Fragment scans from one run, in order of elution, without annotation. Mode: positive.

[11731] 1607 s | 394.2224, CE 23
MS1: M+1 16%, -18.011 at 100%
266.8223[60]
202.0894[100]
174.0171[57]
95.8927[52]
61.9464[62]
61.9086[60]

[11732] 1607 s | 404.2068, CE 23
313.5815[92]
138.3961[89]
125.5014[81]
95.3757[90]
93.0466[96]
81.4922[86]
72.6317[100]
56.2671[97]

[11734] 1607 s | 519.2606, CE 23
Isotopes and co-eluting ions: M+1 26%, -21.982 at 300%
519.2607[100]
440.1848[2]
381.6732[2]
377.2705[2]
152.0612[2]

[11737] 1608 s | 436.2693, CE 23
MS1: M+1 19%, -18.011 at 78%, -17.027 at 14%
393.8781[90]
332.7134[91]
264.1625[100]
246.2312[97]
228.9609[100]
61.0338[82]

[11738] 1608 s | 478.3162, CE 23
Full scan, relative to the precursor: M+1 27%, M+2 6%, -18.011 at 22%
302.0612[100]
250.2680[85]
244.1450[96]
76.8845[91]

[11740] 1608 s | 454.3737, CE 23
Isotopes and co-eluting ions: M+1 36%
437.3460[98]
421.0636[82]
332.3404[100]
247.1805[87]
212.2503[80]
137.0356[75]
126.9797[76]
87.9523[81]
60.9854[75]

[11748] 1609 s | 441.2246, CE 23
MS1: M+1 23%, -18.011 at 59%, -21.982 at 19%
441.2246[100]
420.2561[1]
228.9690[2]
199.1065[1]
171.9017[1]
168.9104[1]
79.1067[1]
53.9881[1]

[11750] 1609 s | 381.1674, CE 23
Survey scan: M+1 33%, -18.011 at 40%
381.1671[100]
256.8782[2]
228.9645[2]
178.0026[2]
131.9504[2]
122.0360[2]
119.0188[2]
77.9983[2]

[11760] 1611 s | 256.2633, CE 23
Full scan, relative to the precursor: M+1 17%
256.2631[100]

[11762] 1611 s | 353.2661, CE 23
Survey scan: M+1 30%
353.2663[100]
301.1704[3]
244.9955[3]
228.9632[4]
133.1053[3]
109.8878[2]
68.9534[2]
51.0672[3]
50.9418[3]

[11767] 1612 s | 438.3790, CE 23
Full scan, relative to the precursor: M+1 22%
387.8709[64]
261.2512[51]
228.9639[75]
202.0895[100]
164.0001[53]
150.0477[56]
136.0856[56]
86.9064[46]
55.9519[51]

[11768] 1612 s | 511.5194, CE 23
496.3934[81]
477.3387[96]
458.5422[99]
407.8080[94]
320.8836[83]
305.2981[79]
299.7440[100]
140.9374[99]
64.9973[79]

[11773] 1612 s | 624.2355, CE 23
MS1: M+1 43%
563.3366[60]
481.2709[53]
447.1295[56]
359.2457[57]
348.6980[53]
339.8831[57]
228.9713[67]
212.2487[55]
202.0895[100]
154.0120[52]
153.0368[50]
91.9425[54]
81.0835[47]

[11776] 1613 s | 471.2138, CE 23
471.2141[100]
409.8276[5]
234.0476[4]
202.0896[8]

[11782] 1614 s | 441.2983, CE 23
441.2958[100]
276.7669[11]
92.1137[10]
51.9383[9]

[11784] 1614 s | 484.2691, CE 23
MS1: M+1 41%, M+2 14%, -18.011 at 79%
484.2750[100]
467.3572[10]
313.3247[8]
290.8271[7]
133.0862[12]
127.9987[7]
75.0748[8]
66.9692[8]
54.9525[8]

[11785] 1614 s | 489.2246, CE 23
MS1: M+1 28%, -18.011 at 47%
489.2256[100]
418.9966[2]
417.7889[1]
273.8605[1]
265.3211[1]
252.9005[1]
213.1613[2]
202.0894[3]
193.0579[2]
128.1309[2]
86.9971[1]
72.9915[1]
65.9956[1]

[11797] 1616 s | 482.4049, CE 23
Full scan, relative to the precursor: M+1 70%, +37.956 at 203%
462.9836[35]
419.4101[40]
403.0620[34]
298.2153[36]
287.3442[37]
283.1748[100]
248.8128[33]
228.9617[46]
218.7858[33]
212.7991[36]
191.1880[32]
177.1113[40]
174.1258[35]
166.2097[35]
158.9525[34]
92.0373[37]
88.0050[42]

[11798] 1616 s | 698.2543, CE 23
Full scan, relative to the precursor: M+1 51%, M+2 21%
538.5506[73]
507.4653[73]
497.5767[70]
312.7666[71]
228.9625[83]
102.1344[67]
88.9781[100]
80.0099[62]

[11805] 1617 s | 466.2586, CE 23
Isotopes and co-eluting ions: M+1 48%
464.4634[96]
298.1805[90]
246.7594[93]
159.1541[90]
61.9340[100]

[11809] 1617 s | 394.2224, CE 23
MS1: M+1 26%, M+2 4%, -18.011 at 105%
228.9616[100]
166.5723[53]
132.4843[50]
124.4541[48]
123.1693[52]
56.8069[50]

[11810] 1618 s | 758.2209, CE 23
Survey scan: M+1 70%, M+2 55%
758.2161[7]
503.1072[59]
460.9542[5]
430.0295[5]
429.0888[70]
415.0365[44]
359.0289[35]
355.0703[39]
341.0175[19]
299.0617[100]
295.1030[9]
281.0506[44]
239.0944[21]
225.0434[10]
221.0845[23]
202.0777[33]
184.0741[16]
149.0450[11]

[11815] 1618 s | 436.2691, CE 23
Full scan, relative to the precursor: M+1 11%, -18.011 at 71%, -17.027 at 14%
366.1338[81]
347.2224[81]
339.4216[85]
228.9631[100]
119.1501[67]
101.0736[73]
97.9316[70]
97.0715[69]
74.0108[78]
57.9364[73]

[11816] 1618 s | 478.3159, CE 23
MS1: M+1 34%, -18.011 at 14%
423.2049[88]
318.1005[93]
205.4831[94]
165.5266[87]
148.9541[100]
98.6021[91]
90.2124[86]
71.8274[78]

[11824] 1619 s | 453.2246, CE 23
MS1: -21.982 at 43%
453.2243[100]
367.3347[7]
260.2424[6]
202.0895[13]
120.0427[6]

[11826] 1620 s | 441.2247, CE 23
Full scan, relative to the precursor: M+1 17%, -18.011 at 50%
441.2245[100]
259.1904[1]
250.0570[1]
75.9582[1]
58.9269[1]

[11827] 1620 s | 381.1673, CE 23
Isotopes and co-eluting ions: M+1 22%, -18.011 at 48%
381.1671[100]
319.0484[1]
228.9665[2]
105.9211[1]

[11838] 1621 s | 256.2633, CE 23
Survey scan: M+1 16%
256.2631[100]

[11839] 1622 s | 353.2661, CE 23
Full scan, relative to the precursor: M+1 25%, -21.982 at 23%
353.2661[100]
283.2249[2]
184.8826[1]
177.8156[1]
175.0147[1]
159.1356[1]
122.8980[1]
96.0003[1]
72.9607[1]
72.0894[1]

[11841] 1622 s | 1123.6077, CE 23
1067.7808[100]
969.1357[98]
932.4590[85]
702.9579[87]
676.2816[91]
674.5743[86]
533.3057[93]
443.5297[85]
167.8079[83]

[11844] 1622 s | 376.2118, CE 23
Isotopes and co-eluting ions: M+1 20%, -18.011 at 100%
228.9681[50]
202.0898[100]
189.0392[51]
88.9784[64]
74.0598[52]
67.0026[56]

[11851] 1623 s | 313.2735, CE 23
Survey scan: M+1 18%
313.2736[100]
257.2466[3]
239.2366[3]
228.9648[2]
109.1014[2]
99.9732[1]
95.8867[2]
95.0855[3]
83.0855[2]
71.0856[2]
70.0660[2]
57.0698[2]
57.0335[2]

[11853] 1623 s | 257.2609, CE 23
257.2667[100]
256.2637[1]

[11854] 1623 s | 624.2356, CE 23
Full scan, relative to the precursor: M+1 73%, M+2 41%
537.3862[82]
457.7692[81]
445.2232[84]
321.8554[81]
309.7981[99]
263.8719[82]
137.0255[100]

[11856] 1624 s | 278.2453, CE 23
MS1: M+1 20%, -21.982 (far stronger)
278.2450[100]
228.9628[6]
202.0894[8]
145.1747[4]
131.8225[4]
60.9965[4]

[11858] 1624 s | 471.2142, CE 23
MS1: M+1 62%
471.2139[100]
405.3220[9]
237.1342[4]
228.9649[6]
135.0817[5]
106.8504[5]

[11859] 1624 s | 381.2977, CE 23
381.2979[100]
228.9674[4]
124.8369[3]
100.8935[3]
92.9291[3]
88.9784[3]
69.9457[3]

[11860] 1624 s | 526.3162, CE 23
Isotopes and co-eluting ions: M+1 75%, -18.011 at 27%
501.5527[50]
441.2248[100]
354.1625[59]
327.9308[55]
327.2021[93]
201.8557[56]
147.8898[52]
139.0024[57]
110.1388[55]

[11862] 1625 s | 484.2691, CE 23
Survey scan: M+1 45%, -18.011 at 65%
484.2753[100]
465.3469[8]
457.0303[8]
449.4238[8]
428.2870[13]
416.8714[8]
375.9012[8]
365.0055[8]
325.7697[9]
193.0156[8]
168.0246[8]
78.0424[9]
68.9228[7]
59.0697[8]

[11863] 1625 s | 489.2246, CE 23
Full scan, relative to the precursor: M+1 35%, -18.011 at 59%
489.2254[100]
471.4048[2]
454.0657[1]
377.1888[2]
161.0925[1]
105.0812[1]
100.0584[1]
82.0847[1]
76.0938[2]

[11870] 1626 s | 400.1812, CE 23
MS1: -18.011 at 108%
400.1810[100]
382.3648[3]
381.3563[4]
306.1196[2]
135.1207[4]
134.1177[6]
116.1069[5]
81.0577[2]

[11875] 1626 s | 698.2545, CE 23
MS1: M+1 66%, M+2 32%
666.6922[76]
572.7471[82]
295.1039[100]
239.0945[75]
206.9282[68]
203.8602[64]
172.0917[67]
117.8544[66]
107.0850[59]

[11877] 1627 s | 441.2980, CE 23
441.2972[100]
303.6893[7]
208.2264[5]
202.0896[12]
181.1222[5]
132.8808[7]
127.9085[7]
89.0131[6]

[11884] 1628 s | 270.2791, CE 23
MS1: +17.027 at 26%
270.2790[100]
149.0106[3]
92.0007[4]
53.0419[3]

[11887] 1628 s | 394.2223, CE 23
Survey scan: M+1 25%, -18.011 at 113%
228.9638[100]
228.9016[51]
132.9715[57]
88.9781[63]
58.0021[50]

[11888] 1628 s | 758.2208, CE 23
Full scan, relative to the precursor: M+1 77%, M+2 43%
758.2234[4]
503.1075[44]
475.0024[5]
429.0881[59]
415.0370[54]
359.0290[28]
355.0697[46]
341.0190[12]
299.0821[6]
299.0617[100]
295.1040[7]
281.0510[52]
239.0951[17]
225.0428[9]
221.0848[17]
184.0740[12]
167.0565[7]
149.0450[13]

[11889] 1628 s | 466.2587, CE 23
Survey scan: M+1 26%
315.0276[51]
282.1662[43]
228.9660[100]
164.0795[41]
118.8851[53]
65.9779[45]
51.9860[41]

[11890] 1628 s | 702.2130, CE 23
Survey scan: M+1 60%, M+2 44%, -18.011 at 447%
631.7534[90]
305.2147[98]
247.2177[94]
78.9022[100]

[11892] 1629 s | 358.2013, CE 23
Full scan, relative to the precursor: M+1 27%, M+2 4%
358.2009[100]
333.1399[47]
294.2460[52]
202.0895[89]
195.0202[51]
129.9600[49]
129.0790[42]
116.0381[53]
75.9662[51]

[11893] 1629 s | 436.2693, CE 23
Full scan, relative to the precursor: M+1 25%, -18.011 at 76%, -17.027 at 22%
273.0118[94]
228.9662[100]
58.9922[97]

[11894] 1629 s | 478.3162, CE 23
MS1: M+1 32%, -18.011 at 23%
446.8380[48]
228.9665[100]
226.9386[50]
142.8207[44]
123.9748[50]
109.8829[47]

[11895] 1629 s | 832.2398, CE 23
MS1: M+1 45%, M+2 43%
825.1780[7]
732.0394[7]
672.5310[7]
503.1081[10]
415.0379[17]
355.0700[100]
299.0625[30]
281.0509[16]
239.0956[11]
225.0421[7]
221.0850[13]
107.9667[9]
99.0519[6]

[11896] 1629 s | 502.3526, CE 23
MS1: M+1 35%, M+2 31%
415.0369[69]
299.0617[100]
281.0514[53]
264.8706[32]
202.0895[62]
180.7773[32]
116.0076[30]

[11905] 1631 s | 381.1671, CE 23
381.1671[100]
244.8271[2]
228.9618[2]
222.2120[1]
139.9457[1]

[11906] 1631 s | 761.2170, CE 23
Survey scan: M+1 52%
761.2215[9]
456.8701[8]
430.0893[10]
417.0374[11]
361.0262[9]
359.0296[7]
358.0692[9]
355.0698[8]
333.0321[8]
301.0588[16]
300.0627[12]
299.0618[22]
239.0960[9]
222.0865[8]
184.0733[100]

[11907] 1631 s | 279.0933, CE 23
279.0931[100]
268.0305[5]
228.9695[7]
200.9097[5]
149.0237[18]
91.0141[5]
78.9388[4]

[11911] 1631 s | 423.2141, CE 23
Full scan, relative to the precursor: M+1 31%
423.2137[100]
419.9294[2]
285.1981[2]
249.7857[2]
228.9633[2]
196.8161[2]

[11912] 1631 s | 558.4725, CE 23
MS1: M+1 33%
489.9447[80]
483.1474[76]
444.4732[76]
295.3198[85]
290.2974[76]
140.0950[82]
133.0863[100]
88.9782[82]

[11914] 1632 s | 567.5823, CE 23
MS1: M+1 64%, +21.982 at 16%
372.5818[17]
302.5207[20]
270.0870[17]
203.7397[18]
202.0777[100]
193.9908[17]
156.5992[18]
143.4528[16]
119.3282[17]
93.2014[19]
88.7897[17]
75.5553[17]

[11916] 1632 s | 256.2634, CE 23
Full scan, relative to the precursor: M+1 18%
256.2634[100]
202.0781[1]

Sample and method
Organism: Homo sapiens
MS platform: Thermo Orbitrap Exploris 240
Preparation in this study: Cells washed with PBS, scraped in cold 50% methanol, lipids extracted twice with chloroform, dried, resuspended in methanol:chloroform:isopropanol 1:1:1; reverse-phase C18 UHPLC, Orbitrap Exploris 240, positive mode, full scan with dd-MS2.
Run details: strain: HFF-hTERT fibroblasts; material: cultured fibroblast cells; time: 48 hours post infection; treatment: mock infection; infection status: Uninfected
Dataset: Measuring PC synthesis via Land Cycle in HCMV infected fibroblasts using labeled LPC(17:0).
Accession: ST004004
